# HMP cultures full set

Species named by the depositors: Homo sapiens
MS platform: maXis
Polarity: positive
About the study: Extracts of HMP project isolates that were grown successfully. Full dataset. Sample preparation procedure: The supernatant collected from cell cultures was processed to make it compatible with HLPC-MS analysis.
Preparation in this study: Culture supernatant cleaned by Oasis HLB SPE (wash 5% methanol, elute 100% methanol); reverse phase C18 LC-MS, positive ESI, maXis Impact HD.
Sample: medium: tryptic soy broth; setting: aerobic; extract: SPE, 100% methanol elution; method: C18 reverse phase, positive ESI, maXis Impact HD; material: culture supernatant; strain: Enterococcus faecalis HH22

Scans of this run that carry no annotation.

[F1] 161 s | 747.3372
```text
    84.0727[2]
    129.0967[4]
    130.0802[7]
    136.0659[2]
    147.1069[7]
    183.1472[1]
    197.1258[1]
    214.0499[3]
    217.1310[3]
    226.1133[1]
    226.1504[2]
    229.1495[2]
    230.1111[2]
    232.0597[9]
    233.0641[3]
    244.1616[21]
    245.1672[2]
    260.0494[3]
    357.1072[3]
    360.1982[1]
    530.2959[3]
    747.3370[100]
```

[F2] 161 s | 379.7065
```text
    84.0360[41]
    86.0887[17]
    102.0492[47]
    118.0607[13]
    118.0794[100]
    120.0753[30]
    143.1092[29]
    169.1303[19]
    171.1072[44]
    194.1193[12]
    199.1009[16]
    217.1314[58]
    227.0996[57]
    229.1148[27]
    230.1534[15]
    244.1248[16]
    245.1281[48]
    246.1260[20]
    247.1323[17]
    268.1650[23]
    344.1768[54]
    378.1933[13]
```

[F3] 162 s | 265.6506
```text
    86.0879[100]
    87.0904[12]
    114.0856[10]
    116.0654[10]
    120.0743[23]
    126.0079[13]
    126.0946[17]
    127.0802[99]
    138.0735[46]
    155.0381[11]
    155.0775[47]
    156.0526[10]
    156.0773[10]
    183.1394[21]
    186.1006[40]
    214.1367[12]
    229.1532[11]
    235.9827[12]
    243.1473[10]
    245.1254[12]
    251.1454[14]
    256.1385[12]
```

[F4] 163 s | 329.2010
```text
    100.0707[10]
    120.0740[52]
    166.0749[11]
    169.1299[12]
    171.1451[79]
    184.1353[55]
    185.1389[15]
    197.1211[18]
    198.1315[15]
    199.1407[100]
    210.9986[7]
    216.7710[7]
    253.1936[7]
    263.1385[51]
    266.1829[7]
    268.1660[7]
    294.1291[8]
    294.1814[21]
    296.1950[34]
    298.2099[90]
    324.1874[18]
    327.1602[9]
```

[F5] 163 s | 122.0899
```text
    79.0414[7]
    103.0521[4]
    104.8628[3]
    105.0626[100]
    106.0657[2]
    122.0874[17]
```

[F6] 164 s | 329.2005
```text
    86.0696[12]
    86.0879[13]
    102.0439[12]
    120.0741[68]
    166.0811[28]
    167.1142[14]
    168.0552[12]
    169.1281[20]
    171.1435[100]
    184.1355[69]
    186.0995[12]
    197.1231[13]
    199.1404[87]
    211.1469[12]
    263.1399[29]
    280.2053[13]
    282.1501[14]
    294.1821[14]
    296.1944[29]
    298.2105[57]
    299.2256[12]
    327.1515[15]
```

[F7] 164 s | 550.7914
```text
    86.0879[16]
    120.0723[18]
    136.0709[42]
    155.0835[16]
    159.0884[15]
    183.1439[30]
    210.0929[15]
    216.1260[17]
    217.1272[18]
    229.1491[57]
    230.1099[100]
    232.1092[18]
    235.1450[25]
    245.0943[18]
    245.1211[18]
    326.2045[75]
    330.1093[17]
    337.2202[19]
    365.2246[26]
    437.3216[15]
    439.2863[19]
    506.4003[20]
```

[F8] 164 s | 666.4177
```text
    86.0867[9]
    116.0626[9]
    118.0797[8]
    126.0491[6]
    136.0671[10]
    141.0978[9]
    183.1453[8]
    200.1362[9]
    201.1363[7]
    203.0979[10]
    215.1355[12]
    228.1355[8]
    229.1515[65]
    244.1237[7]
    326.2048[100]
    327.2095[29]
    341.2161[10]
    398.6716[6]
    421.2199[7]
    439.2885[24]
    440.2444[7]
    666.4266[13]
```

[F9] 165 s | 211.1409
```text
    84.9519[4]
    86.0510[6]
    86.0875[28]
    114.0887[6]
    116.9497[4]
    117.1088[7]
    135.0379[8]
    149.0540[5]
    154.0623[6]
    155.1482[4]
    159.0884[6]
    166.1109[4]
    183.1427[13]
    211.1408[100]
```

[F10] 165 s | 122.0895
```text
    79.0417[2]
    80.0501[3]
    94.0195[3]
    103.0359[3]
    105.0624[100]
    106.0627[19]
    122.0895[13]
```

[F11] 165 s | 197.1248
```text
    140.9324[4]
    141.1334[4]
    154.0681[3]
    169.1290[16]
    186.0791[5]
    187.0642[4]
    197.1263[100]
```

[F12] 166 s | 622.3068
```text
    86.0885[15]
    116.0627[10]
    166.0795[8]
    183.1047[6]
    201.1197[75]
    202.1215[4]
    215.1351[6]
    229.1166[38]
    230.1164[6]
    243.1523[4]
    279.1635[6]
    326.1985[6]
    344.1441[100]
    345.1479[12]
    360.1862[5]
    371.2007[4]
    376.2220[5]
    429.2358[19]
    438.1840[4]
    457.2258[24]
    458.2346[7]
    604.2881[4]
```

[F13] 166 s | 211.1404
```text
    82.0542[6]
    84.9502[7]
    86.0887[17]
    114.0825[5]
    114.9374[5]
    129.0987[7]
    144.0042[6]
    153.0674[7]
    154.0674[6]
    169.0925[5]
    183.1433[20]
    189.9528[4]
    194.1115[4]
    208.0634[6]
    211.1413[100]
```

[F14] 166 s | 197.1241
```text
    98.0509[13]
    99.0543[3]
    102.9574[4]
    109.0571[6]
    115.9503[7]
    150.1021[7]
    152.0497[5]
    153.0686[7]
    154.0681[9]
    165.9942[8]
    169.1281[14]
    173.0681[7]
    197.1243[100]
```

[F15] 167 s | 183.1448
```text
    85.0564[8]
    86.0888[2]
    141.9548[2]
    156.1329[100]
    157.1366[12]
    159.9683[1]
    165.0950[1]
    169.0488[1]
    183.1462[35]
```

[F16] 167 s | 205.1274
```text
    139.0680[3]
    159.1134[2]
    162.0893[3]
    178.1172[48]
    179.1201[10]
    190.0838[4]
    192.0075[2]
    196.1279[6]
    205.1274[100]
```

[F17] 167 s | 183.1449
```text
    79.0130[2]
    81.0607[2]
    85.0561[4]
    86.0877[2]
    95.0091[1]
    97.9597[1]
    100.0637[1]
    101.9383[2]
    104.0361[2]
    115.0506[3]
    117.9523[2]
    139.0660[2]
    141.9503[3]
    143.0790[1]
    156.1333[100]
    157.1367[12]
    159.0635[1]
    159.9629[3]
    161.0942[5]
    165.0296[2]
    179.1080[2]
    183.1444[35]
```

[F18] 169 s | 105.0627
```text
    79.0452[11]
    103.0499[12]
    105.0622[100]
```

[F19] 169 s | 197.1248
```text
    93.0614[5]
    126.9305[7]
    127.0760[4]
    143.0638[5]
    150.0734[4]
    151.0904[6]
    154.0692[12]
    159.0331[7]
    166.0116[6]
    168.0789[6]
    169.1300[10]
    174.9655[6]
    175.9564[3]
    179.1198[5]
    191.0534[5]
    197.1235[100]
```

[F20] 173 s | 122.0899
```text
    79.0444[21]
    103.0475[6]
    105.0245[1]
    105.0620[100]
    105.0946[2]
    105.1456[1]
    106.0680[8]
    122.0910[24]
```

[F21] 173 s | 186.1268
```text
    75.0142[9]
    84.9513[14]
    86.0763[12]
    86.0907[10]
    91.0306[9]
    114.9485[13]
    127.0841[8]
    135.0773[7]
    139.1180[11]
    140.1000[14]
    144.9781[6]
    145.0943[14]
    152.9695[8]
    163.0558[13]
    163.1107[100]
    164.9814[8]
    169.1168[9]
    173.0762[8]
    181.1215[35]
    181.1863[13]
    184.0768[15]
    186.1281[11]
```

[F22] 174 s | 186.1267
```text
    79.0127[12]
    85.0566[11]
    86.0895[10]
    102.9632[18]
    107.0424[14]
    124.0278[10]
    127.0891[11]
    133.0337[17]
    139.0694[13]
    143.0552[14]
    143.9896[10]
    145.0739[15]
    145.0954[17]
    157.1153[16]
    163.1095[100]
    171.0746[16]
    171.0957[11]
    173.0781[28]
    177.0071[11]
    181.1170[27]
    184.0525[14]
    184.0823[15]
```

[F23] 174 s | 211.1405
```text
    86.0867[16]
    87.0900[4]
    98.0529[10]
    110.0654[4]
    115.0686[4]
    137.0958[5]
    138.1221[4]
    154.0700[2]
    155.1516[6]
    182.1142[5]
    183.1392[5]
    185.1514[4]
    211.1414[100]
```

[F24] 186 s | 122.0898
```text
    79.0452[13]
    80.9363[2]
    103.0459[5]
    103.9962[4]
    105.0618[100]
    106.0690[6]
    106.9179[2]
    122.0920[40]
```

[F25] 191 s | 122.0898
```text
    79.0403[3]
    98.0120[3]
    99.9409[3]
    103.0473[3]
    105.0625[100]
    106.0650[14]
    122.0885[31]
```

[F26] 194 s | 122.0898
```text
    79.0441[9]
    103.0494[3]
    105.0622[100]
    106.0673[11]
    107.0115[5]
    119.0128[2]
    119.0335[3]
    122.0894[25]
```

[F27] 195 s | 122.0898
```text
    79.0443[2]
    103.0441[3]
    105.0430[13]
    105.0631[100]
    106.0648[7]
    122.0900[19]
```

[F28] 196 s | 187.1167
```text
    78.9412[8]
    97.9599[7]
    107.0792[8]
    107.9384[12]
    115.0480[10]
    121.0243[10]
    145.0992[12]
    152.0655[11]
    159.0228[5]
    160.0996[8]
    161.0738[8]
    163.0521[11]
    163.1061[16]
    167.0192[8]
    172.9878[11]
    174.9671[5]
    175.0785[10]
    181.1232[12]
    187.1188[100]
```

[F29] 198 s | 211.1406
```text
    84.9518[7]
    86.0863[12]
    98.0537[6]
    99.0501[2]
    102.9655[2]
    112.0181[2]
    114.0880[3]
    121.0949[3]
    128.9792[2]
    131.9240[1]
    138.1212[3]
    140.9529[2]
    164.0627[4]
    166.1414[2]
    168.9385[2]
    170.0064[2]
    183.1472[5]
    191.0350[2]
    211.1403[100]
```

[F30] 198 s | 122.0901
```text
    79.0398[3]
    103.0342[3]
    103.0440[3]
    105.0624[100]
    106.0659[12]
    122.0891[22]
```

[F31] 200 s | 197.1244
```text
    98.0011[5]
    98.0529[18]
    100.0659[8]
    112.9736[4]
    113.0636[6]
    115.9530[3]
    124.1085[4]
    149.9788[3]
    154.0683[20]
    170.1327[6]
    173.0540[6]
    174.9716[5]
    178.0291[6]
    178.9985[5]
    193.0410[6]
    197.1250[100]
```

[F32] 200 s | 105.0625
```text
    79.0457[14]
    99.0243[5]
    103.0358[5]
    105.0625[100]
```

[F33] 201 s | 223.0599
```text
    91.0573[14]
    95.0515[12]
    120.9557[21]
    128.9827[13]
    129.9476[14]
    149.0098[16]
    174.0002[17]
    179.1394[14]
    188.9639[12]
    190.0367[14]
    190.9853[28]
    192.9861[12]
    193.0080[13]
    196.9687[13]
    198.9528[13]
    198.9878[16]
    207.0334[34]
    209.0081[53]
    210.0069[13]
    211.0061[29]
    213.9969[17]
    223.0623[100]
```

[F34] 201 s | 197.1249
```text
    86.0850[4]
    91.0464[5]
    98.0684[6]
    110.0623[4]
    113.0034[5]
    113.0724[5]
    133.9490[4]
    141.1351[5]
    154.0679[15]
    169.1254[11]
    179.0758[3]
    181.1330[5]
    194.9865[4]
    197.1242[100]
```

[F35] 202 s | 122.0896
```text
    79.0456[13]
    79.9720[3]
    97.0173[4]
    103.0467[3]
    105.0618[100]
    106.0661[9]
    122.0902[34]
```

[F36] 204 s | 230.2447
```text
    97.9814[3]
    125.0629[9]
    181.0935[18]
    182.0678[6]
    193.1124[7]
    212.2337[4]
    227.0080[4]
    230.2471[100]
```

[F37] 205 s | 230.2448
```text
    181.0943[7]
    186.0598[9]
    207.0249[11]
    212.2335[19]
    213.2387[5]
    230.2438[100]
```

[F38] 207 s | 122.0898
```text
    78.0244[3]
    79.0435[3]
    83.9398[2]
    105.0196[2]
    105.0616[100]
    106.0647[10]
    106.8610[3]
    122.0908[30]
```

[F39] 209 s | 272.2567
```text
    84.0732[6]
    84.9517[7]
    102.0867[8]
    105.0467[6]
    119.0817[8]
    121.1647[7]
    132.0931[6]
    146.0900[7]
    158.9493[10]
    162.9196[6]
    168.0737[7]
    204.0870[10]
    234.1246[7]
    250.9691[8]
    253.0299[13]
    253.1269[8]
    253.1817[6]
    254.2036[6]
    254.2496[100]
    255.2502[31]
    263.0927[6]
    272.2551[84]
```

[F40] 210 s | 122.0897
```text
    79.0458[4]
    105.0624[100]
    106.0664[25]
    122.0907[25]
```

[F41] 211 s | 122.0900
```text
    78.0716[4]
    79.0448[12]
    103.0466[3]
    105.0630[100]
    106.0669[14]
    122.0907[18]
```

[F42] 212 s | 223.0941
```text
    85.0566[8]
    97.9561[4]
    121.0344[5]
    122.0166[4]
    149.0165[100]
    150.0181[16]
    153.0569[5]
    177.0500[43]
    178.0325[7]
    178.0607[14]
    183.0041[6]
    192.0761[8]
    213.0508[9]
```

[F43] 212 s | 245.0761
```text
    98.0516[10]
    120.0736[54]
    121.0775[6]
    126.0497[16]
    128.9771[9]
    147.9899[12]
    153.0235[8]
    162.0050[11]
    162.0433[11]
    171.0920[8]
    180.0101[10]
    181.9097[9]
    195.8594[13]
    210.0781[11]
    212.0912[7]
    216.0559[8]
    217.1266[8]
    222.1192[11]
    226.1811[10]
    245.0747[100]
```

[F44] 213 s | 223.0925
```text
    84.9499[10]
    97.9578[10]
    108.9044[10]
    113.0640[15]
    129.9296[11]
    149.0197[100]
    150.0213[31]
    159.9615[11]
    160.0502[11]
    162.0014[9]
    174.0383[6]
    175.0966[8]
    177.0494[71]
    202.1185[9]
    203.0253[7]
    208.9911[12]
```

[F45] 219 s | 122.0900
```text
    79.0443[4]
    103.0445[4]
    105.0624[100]
    106.0664[15]
    106.8951[2]
    122.0907[32]
```

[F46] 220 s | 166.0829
```text
    83.9686[11]
    84.9510[100]
    92.8941[7]
    120.0737[33]
    121.0521[10]
    121.0792[9]
    124.0750[4]
    125.9841[15]
    135.0408[8]
    137.0500[11]
    139.1138[8]
    140.9678[7]
    143.9824[7]
    159.9608[10]
    162.0013[31]
    163.0053[12]
    166.0806[16]
```

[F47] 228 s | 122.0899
```text
    79.0422[2]
    81.0263[2]
    89.0046[4]
    103.0402[2]
    104.0425[3]
    104.9352[2]
    105.0350[3]
    105.0625[100]
    106.0648[11]
    109.0230[6]
    122.0911[11]
```

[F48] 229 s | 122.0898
```text
    79.0486[2]
    81.0534[2]
    88.0173[3]
    103.0490[2]
    105.0625[100]
    106.0651[13]
    106.1024[5]
    122.0914[17]
```

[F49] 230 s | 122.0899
```text
    79.0442[5]
    103.0461[14]
    105.0627[100]
    106.0639[15]
    122.0896[26]
```

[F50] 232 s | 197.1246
```text
    84.9508[9]
    91.0461[8]
    101.0644[9]
    115.9312[7]
    116.9726[9]
    124.1064[13]
    125.1066[7]
    138.9447[5]
    153.0626[7]
    154.0733[14]
    158.0961[9]
    168.9854[7]
    169.1119[10]
    169.1328[10]
    171.9721[8]
    197.1262[100]
```

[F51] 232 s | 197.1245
```text
    74.9237[8]
    98.0533[10]
    100.0608[3]
    121.0704[5]
    126.1108[9]
    129.0126[7]
    136.9278[8]
    154.0671[15]
    157.0030[5]
    168.0709[6]
    170.1248[5]
    174.9728[3]
    176.9619[5]
    178.0820[4]
    186.9716[6]
    190.9788[5]
    197.1268[100]
```

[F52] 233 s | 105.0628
```text
    77.0316[17]
    95.0401[6]
    103.0479[11]
    105.0629[100]
```

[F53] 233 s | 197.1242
```text
    98.0488[8]
    99.0545[8]
    100.0661[13]
    113.0605[6]
    124.1058[6]
    124.1231[11]
    140.9396[8]
    151.1168[12]
    153.0597[6]
    154.0694[12]
    156.9880[7]
    169.1328[19]
    197.1267[100]
```

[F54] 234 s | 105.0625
```text
    79.0417[7]
    95.0422[12]
    103.0468[13]
    105.0635[100]
```

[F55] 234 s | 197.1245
```text
    98.0525[5]
    98.9667[7]
    100.0696[6]
    124.0990[6]
    125.0598[5]
    133.0390[9]
    141.1393[5]
    153.0644[5]
    154.9691[8]
    155.1115[6]
    169.1259[13]
    172.9455[4]
    197.1260[100]
```

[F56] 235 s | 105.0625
```text
    79.0451[15]
    103.0448[11]
    105.0621[100]
```

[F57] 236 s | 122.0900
```text
    75.0150[4]
    79.0451[3]
    103.0469[5]
    105.0639[100]
    106.0665[7]
    122.0908[22]
```

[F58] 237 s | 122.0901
```text
    79.0463[7]
    103.0468[9]
    105.0623[100]
    106.0644[15]
    113.9582[3]
    122.0883[26]
```

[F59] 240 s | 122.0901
```text
    79.0509[4]
    90.0041[2]
    103.0443[6]
    105.0289[1]
    105.0630[100]
    106.0670[11]
    122.0904[25]
```

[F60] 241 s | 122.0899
```text
    77.0273[3]
    79.0443[6]
    103.0483[2]
    104.9952[2]
    105.0620[100]
    106.0666[11]
    122.0916[16]
```

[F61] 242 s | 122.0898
```text
    103.0458[4]
    105.0628[100]
    106.0660[24]
    114.9961[2]
    122.0896[38]
```

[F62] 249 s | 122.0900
```text
    75.0013[6]
    81.0190[3]
    105.0309[1]
    105.0625[100]
    106.0651[12]
    115.9374[2]
    122.0885[19]
```

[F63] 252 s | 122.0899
```text
    88.0172[3]
    98.9928[3]
    103.0417[4]
    105.0631[100]
    106.0659[14]
    122.0898[24]
```
